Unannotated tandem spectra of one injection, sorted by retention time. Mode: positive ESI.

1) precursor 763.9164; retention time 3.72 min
120.0812 12
173.1316 18
201.1219 13
212.1053 10
215.1408 100
216.1466 15
227.1026 10
229.1545 40
230.1153 32
272.1609 9
316.1859 20
344.1799 27
345.1808 22
346.1912 11
377.2254 10
453.2466 18
530.2939 44
531.2946 18
540.2686 10
545.3082 10
588.3077 9
589.3032 16
590.3080 33
591.3021 14
635.3564 17
636.3409 24
637.3354 13
653.3575 61
654.3542 10
663.8698 9
664.8607 12
747.3455 14
760.4265 32
761.4064 9
761.4547 10
763.9070 35

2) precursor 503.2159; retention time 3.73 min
130.0670 10
133.0628 4
136.0764 5
144.0828 4
155.0841 11
156.0792 12
173.1279 14
183.0932 23
183.1501 22
184.0750 84
185.0766 16
188.0716 17
212.1444 6
213.0884 7
217.1345 4
224.1354 4
226.1185 5
229.0958 100
229.1556 10
230.1100 21
231.1120 6
233.1292 5
247.1607 4
261.1200 5
308.1954 4
328.1638 5
340.1687 8

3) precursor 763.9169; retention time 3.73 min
169.1274 7
186.1216 10
215.1377 100
216.1411 10
229.1582 34
230.1120 21
230.1677 9
244.1328 14
298.1737 7
302.1451 9
316.1888 14
341.1860 7
344.1851 13
345.1797 9
347.1935 12
360.1874 8
428.2104 11
530.2993 28
531.2917 7
533.2169 7
552.2761 7
553.3384 7
625.3465 7
635.3524 11
636.3344 13
653.3632 30
654.3597 9
655.3572 11
664.3603 10
664.8448 9
709.3600 7
739.9755 7
748.3324 10
760.4163 12
761.3049 7
761.4257 8

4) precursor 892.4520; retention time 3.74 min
215.1354 9
229.1576 15
230.1140 20
251.1654 5
323.1656 12
326.2057 6
331.1701 13
342.1947 9
362.1532 6
393.1708 7
428.2144 100
429.2139 24
440.2432 5
441.2407 5
475.1818 6
490.2427 6
530.2974 17
531.3071 11
566.3390 11
684.3553 11
797.3316 7
880.3779 6
889.4315 7
890.4029 8

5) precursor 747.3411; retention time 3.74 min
129.1042 9
147.1155 12
167.0795 6
187.1110 5
195.1118 6
199.1076 5
200.1424 6
211.1430 8
213.0858 5
213.1249 43
214.1681 4
215.1423 9
217.1336 4
226.1201 6
226.1547 10
227.1478 6
228.1361 7
229.1460 8
230.1148 11
244.1342 10
244.1644 100
245.1667 7
307.1393 5
322.1386 4
329.1194 5
331.1044 4
341.1876 8
357.1107 37
360.1979 6
410.2575 4
428.2202 15
429.2180 5
476.1462 5
638.3574 6
745.3784 8
747.3380 41

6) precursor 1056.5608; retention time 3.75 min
230.1162 9
284.1263 9
376.1899 4
397.2074 12
421.1823 3
427.2632 6
468.3264 4
469.2421 4
496.2986 5
497.2423 5
498.2710 5
530.2975 11
531.3021 6
560.3308 5
581.3622 3
598.3058 3
610.3171 7
611.3112 3
626.3119 3
684.3560 3
709.3802 11
710.3792 4
721.2795 4
838.4464 11
839.4315 5
842.4246 4
843.4465 58
844.4576 25
845.4553 9
846.4643 4
925.4756 5
926.4485 5
993.3569 4
1015.1113 3
1038.5475 4
1056.5590 100

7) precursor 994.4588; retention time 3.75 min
229.1528 5
233.1264 9
244.1273 4
261.1228 31
262.1295 8
279.1309 4
331.1262 4
358.1335 9
359.1241 10
376.1868 100
377.1889 27
460.1700 5
488.1760 5
489.2699 15
490.2723 6
505.2042 11
506.1857 8
507.1967 4
573.2849 5
590.2983 8
591.2710 10
601.2601 9
602.2543 4
618.2889 37
619.2763 59
620.2739 12
621.2761 5
716.3281 5
878.4087 6
879.3884 18
880.3868 6
994.4534 43

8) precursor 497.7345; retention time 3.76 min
116.0708 100
117.0750 10
133.0585 7
136.0757 61
185.0509 8
200.1420 6
211.1430 7
213.1232 6
226.0803 7
226.1174 6
227.1017 7
229.1447 8
230.0774 19
230.1172 9
233.1278 35
244.0953 22
245.1146 9
248.0864 9
261.1229 24
276.1448 7
279.1354 14
313.1141 10
326.2127 8
331.1212 8
340.1680 6
341.1107 6
358.1337 15
359.1176 16
360.1270 7
376.1835 10
443.1518 9
471.1590 6
472.1980 8
477.1539 9
478.1867 7
488.1841 6

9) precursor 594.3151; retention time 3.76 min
120.0851 10
127.0871 7
136.0761 9
187.1088 16
203.1168 7
209.0943 8
211.1441 8
213.1206 14
215.1380 40
228.1323 8
229.1569 14
230.1178 7
242.1489 18
244.1267 7
244.1626 7
245.1131 100
246.1202 13
263.1397 14
279.1725 13
280.1909 9
308.1782 10
317.1561 14
318.1279 19
319.1226 12
326.2105 17
327.2015 10
337.2231 15
339.1542 8
344.1835 8
369.2139 7
455.2615 7
555.3315 8
572.8030 7
575.7498 7
583.3264 30
592.3251 9

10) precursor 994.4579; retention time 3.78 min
116.0720 7
130.0651 5
186.1225 9
229.1540 4
261.1202 31
262.1263 9
331.1295 7
376.1870 100
377.1931 25
378.2015 5
440.2470 8
472.1950 4
489.2308 7
489.2679 23
490.2696 6
505.2075 15
506.1899 10
507.2561 7
522.2575 7
547.2875 6
573.2636 5
584.2274 7
586.2491 6
591.2768 9
601.2627 11
602.2366 8
618.2874 29
619.2736 57
620.2798 18
715.3535 8
717.3363 5
862.3731 6
878.4075 5
879.3909 21
880.3992 9
994.4484 36

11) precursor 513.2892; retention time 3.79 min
171.1492 22
199.1431 10
217.1329 4
227.1033 5
245.1131 100
246.1171 12
342.1815 14
358.2114 4
427.2693 6
455.2640 19
456.2678 5
472.2901 8
486.2693 5

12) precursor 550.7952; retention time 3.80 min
136.0754 10
183.1490 6
213.0868 9
217.1341 7
230.1139 100
231.1168 9
235.1440 12
245.1284 5
252.1340 4
263.1392 8
337.2237 18
338.2221 4
360.1889 4
365.2176 20

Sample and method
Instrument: maXis
Sample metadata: treatment: Chenodeoxycholic acid; time: 24 h; setting: bioreactor
Project: Bile Acid Bioreactor Samples
